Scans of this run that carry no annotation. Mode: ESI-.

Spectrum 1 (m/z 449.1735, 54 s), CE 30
#Peak m/z,Relative intensity
87.0088,100
59.0138,70
67.9713,66
150.1484,63
115.1533,56

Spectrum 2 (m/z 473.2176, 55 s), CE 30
#Peak m/z,Relative intensity
59.0139,100

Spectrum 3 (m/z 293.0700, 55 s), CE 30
#Peak m/z,Relative intensity
293.0702,100
193.1602,4
236.1049,4
221.1550,4
249.1862,3

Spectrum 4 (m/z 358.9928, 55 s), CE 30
#Peak m/z,Relative intensity
358.9924,100
59.0138,92
342.9615,22
299.0284,17
213.1942,8
202.7911,8
170.9473,8
58.0253,8

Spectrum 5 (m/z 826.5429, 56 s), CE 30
#Peak m/z,Relative intensity
774.7258,100
429.6497,86
123.9713,81
166.3574,69

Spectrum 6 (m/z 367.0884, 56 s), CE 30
#Peak m/z,Relative intensity
367.0884,100
59.0137,18
283.2969,11
132.1328,10

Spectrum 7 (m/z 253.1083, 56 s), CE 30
#Peak m/z,Relative intensity
209.1553,100
171.1029,18
87.9185,12
119.0333,11

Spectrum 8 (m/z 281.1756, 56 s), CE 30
#Peak m/z,Relative intensity
200.0181,100

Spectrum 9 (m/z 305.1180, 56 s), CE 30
#Peak m/z,Relative intensity
59.0140,100
305.1200,67
199.0775,61
141.0171,54
211.0767,32
61.9884,26
96.9298,22

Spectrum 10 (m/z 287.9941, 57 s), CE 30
#Peak m/z,Relative intensity
59.0139,100
227.9739,14
219.5068,9
238.3269,7

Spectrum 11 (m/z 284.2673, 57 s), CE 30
#Peak m/z,Relative intensity
284.2681,100
59.0137,67
211.8941,11
112.0177,10

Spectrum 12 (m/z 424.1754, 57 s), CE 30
#Peak m/z,Relative intensity
61.9884,100
104.9082,51
337.1940,50
110.0917,49

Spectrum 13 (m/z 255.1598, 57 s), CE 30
#Peak m/z,Relative intensity
255.1600,100
59.0137,48

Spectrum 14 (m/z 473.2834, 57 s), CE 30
#Peak m/z,Relative intensity
59.0138,100

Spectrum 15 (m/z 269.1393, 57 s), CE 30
#Peak m/z,Relative intensity
59.0140,100
72.9931,80

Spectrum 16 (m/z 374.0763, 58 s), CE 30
#Peak m/z,Relative intensity
358.0142,100
61.9882,27
226.0076,18
225.0079,13
359.0100,9
59.0138,8

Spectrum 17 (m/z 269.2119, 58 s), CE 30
#Peak m/z,Relative intensity
269.2123,100
72.9930,17

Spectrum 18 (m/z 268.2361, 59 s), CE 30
#Peak m/z,Relative intensity
268.2365,100
172.8440,22
171.1953,21
190.0961,20
80.8935,19

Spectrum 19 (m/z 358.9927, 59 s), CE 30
#Peak m/z,Relative intensity
59.0138,100
343.9592,16
144.0392,13
73.5023,13
116.7984,13
163.6530,12

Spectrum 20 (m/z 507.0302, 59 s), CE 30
#Peak m/z,Relative intensity
284.9732,100
61.9884,16
145.0503,12
245.1420,12
64.0940,11
223.2712,9
434.3903,9
456.7273,9

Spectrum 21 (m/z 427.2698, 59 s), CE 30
#Peak m/z,Relative intensity
59.0139,100
299.0246,59
226.0049,31

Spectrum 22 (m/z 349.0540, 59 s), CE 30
#Peak m/z,Relative intensity
59.0140,100
134.3966,31
172.3440,30
102.3402,29
118.9523,27
148.4997,26
54.4737,24

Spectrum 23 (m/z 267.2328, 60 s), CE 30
#Peak m/z,Relative intensity
267.2324,100
148.8853,5

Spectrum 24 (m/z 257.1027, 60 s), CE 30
#Peak m/z,Relative intensity
257.1061,100
87.0089,86
153.0928,61
126.8983,35
68.0930,35
255.2559,34
58.9766,33

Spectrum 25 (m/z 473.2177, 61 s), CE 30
#Peak m/z,Relative intensity
59.0139,100

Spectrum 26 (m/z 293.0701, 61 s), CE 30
#Peak m/z,Relative intensity
293.0702,100
236.1055,57
221.1546,51
193.1595,27
249.1863,16
220.1470,16
192.1150,5
71.0136,3
95.0203,2
134.0592,2

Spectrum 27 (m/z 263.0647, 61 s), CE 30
#Peak m/z,Relative intensity
263.0647,100
116.0505,77
147.0149,8
98.0366,6

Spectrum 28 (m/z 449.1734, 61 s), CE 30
#Peak m/z,Relative intensity
61.9883,100
59.0139,69
51.9474,68
389.2678,60
233.8169,59
353.1882,56
157.0653,55
313.3362,55
111.1263,51

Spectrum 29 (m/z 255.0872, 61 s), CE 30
#Peak m/z,Relative intensity
255.0884,100
87.0088,99

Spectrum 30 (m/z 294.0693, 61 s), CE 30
#Peak m/z,Relative intensity
294.0713,100
236.1065,44
221.1538,39
237.1089,31
193.1596,28
222.1583,22
220.1467,13
194.1635,11
124.8929,8
65.8819,7

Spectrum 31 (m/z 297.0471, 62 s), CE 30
#Peak m/z,Relative intensity
163.0339,100
297.0487,85
177.0500,69
253.2202,27

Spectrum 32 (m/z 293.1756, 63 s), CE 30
#Peak m/z,Relative intensity
236.1054,100
221.1546,84
193.1597,62
293.1774,58
249.1857,28
220.1470,28
71.0137,6
192.1162,5
59.0138,5

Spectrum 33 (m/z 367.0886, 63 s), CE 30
#Peak m/z,Relative intensity
367.0889,100
351.0569,16
59.0139,6
282.9948,3
361.0079,3
61.9885,3
168.0178,3
217.8188,3

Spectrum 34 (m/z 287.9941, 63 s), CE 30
#Peak m/z,Relative intensity
59.0138,100
129.0921,16
203.9731,13
131.1626,7

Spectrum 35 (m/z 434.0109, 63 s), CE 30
#Peak m/z,Relative intensity
374.2446,100
59.0138,7
285.9753,6
284.9756,5
434.0137,4

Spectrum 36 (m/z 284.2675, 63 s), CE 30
#Peak m/z,Relative intensity
284.2676,100
59.0139,17
78.9592,11
66.0751,10
111.9432,10

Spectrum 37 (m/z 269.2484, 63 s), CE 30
#Peak m/z,Relative intensity
269.2491,100
170.0497,11

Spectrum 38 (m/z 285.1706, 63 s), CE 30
#Peak m/z,Relative intensity
59.0138,100
285.1709,72
87.0090,46
267.1968,45
138.8617,36
161.8530,30

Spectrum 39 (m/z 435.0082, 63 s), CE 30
#Peak m/z,Relative intensity
374.2448,100
375.2478,29
59.0137,10
286.9725,5
435.0128,4

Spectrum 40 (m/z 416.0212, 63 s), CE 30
#Peak m/z,Relative intensity
59.0138,100
143.0710,11
87.0086,10
77.0345,8

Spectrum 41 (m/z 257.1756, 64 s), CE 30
#Peak m/z,Relative intensity
59.0137,100
153.0922,90
257.1728,84
87.0088,75
57.0346,68
155.0732,49
85.9008,44
128.0155,40

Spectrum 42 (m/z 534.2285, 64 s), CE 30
#Peak m/z,Relative intensity
100.9334,100
158.9756,86
121.0296,38
61.9883,30

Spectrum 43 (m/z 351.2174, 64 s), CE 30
#Peak m/z,Relative intensity
59.0140,100
351.2142,85
304.9951,84
78.9417,68

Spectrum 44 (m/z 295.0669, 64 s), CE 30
#Peak m/z,Relative intensity
295.0686,100
59.0138,13
192.9852,11
274.9349,10
223.1599,10

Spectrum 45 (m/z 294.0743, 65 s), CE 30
#Peak m/z,Relative intensity
294.0714,100
236.1062,25
221.1541,24
222.1592,13
237.1095,13
193.1589,8
249.1870,6
220.1468,6
59.0141,6
276.1139,5

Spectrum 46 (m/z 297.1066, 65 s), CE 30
#Peak m/z,Relative intensity
163.0332,100
177.0495,30
59.0139,28
297.1063,19

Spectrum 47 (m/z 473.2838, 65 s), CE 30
#Peak m/z,Relative intensity
59.0139,100

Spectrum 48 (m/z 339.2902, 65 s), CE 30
#Peak m/z,Relative intensity
339.2928,100
163.0340,34
59.0137,11
98.0298,9

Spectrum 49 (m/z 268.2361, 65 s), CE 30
#Peak m/z,Relative intensity
268.2363,100
252.0961,21
180.1900,19

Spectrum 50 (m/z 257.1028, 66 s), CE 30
#Peak m/z,Relative intensity
257.1064,100
59.0140,38
87.0089,32
197.0825,32
213.1524,29
57.0346,28
195.8240,26

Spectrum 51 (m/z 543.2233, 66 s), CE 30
#Peak m/z,Relative intensity
59.0139,100
129.0555,86
61.9883,44
99.0454,32
70.0986,30

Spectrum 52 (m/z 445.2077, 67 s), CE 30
#Peak m/z,Relative intensity
59.0138,100
427.0562,67
355.1675,26
284.9747,20
353.0377,18
385.1782,15
428.0576,14
87.0093,10
426.1981,9
180.8636,8

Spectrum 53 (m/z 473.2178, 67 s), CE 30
#Peak m/z,Relative intensity
59.0139,100

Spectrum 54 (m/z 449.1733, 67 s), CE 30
#Peak m/z,Relative intensity
61.9884,100
59.0139,63
87.0090,43
389.2704,39
143.0727,33

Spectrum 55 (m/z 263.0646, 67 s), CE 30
#Peak m/z,Relative intensity
263.0643,100
116.0502,69
147.0167,15
175.0860,13
175.9524,10
182.9749,9

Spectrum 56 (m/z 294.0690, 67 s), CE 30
#Peak m/z,Relative intensity
294.0711,100
221.1538,20
236.1065,15
222.1589,12
193.1603,12
237.1096,11
59.0137,9
220.1470,8
194.1642,7
249.1868,7

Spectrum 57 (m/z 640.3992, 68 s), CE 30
#Peak m/z,Relative intensity
265.1476,100
284.9732,20
239.0890,17
94.9968,14
409.1548,13
152.8620,11

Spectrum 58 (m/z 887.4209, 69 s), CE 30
#Peak m/z,Relative intensity
737.9344,100
469.4383,96
281.8860,90
112.0572,79

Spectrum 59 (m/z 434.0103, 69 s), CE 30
#Peak m/z,Relative intensity
374.2447,100
59.0138,12
285.9771,11
284.9742,11
434.0122,10
61.9883,9

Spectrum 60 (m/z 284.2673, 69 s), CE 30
#Peak m/z,Relative intensity
284.2664,100
267.1961,13
121.0306,12
109.0120,11

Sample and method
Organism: Caenorhabditis elegans
MS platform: Thermo Orbitrap ID-X Tribrid
Sample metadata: medium: NGM plates with OP50, 51 mM NaCl; material: whole worms (day 1 adults); genotype: wild type; method: negative mode lipidomics, C18; time: day 1 adult; sample source: C.Elegans tissue
Project: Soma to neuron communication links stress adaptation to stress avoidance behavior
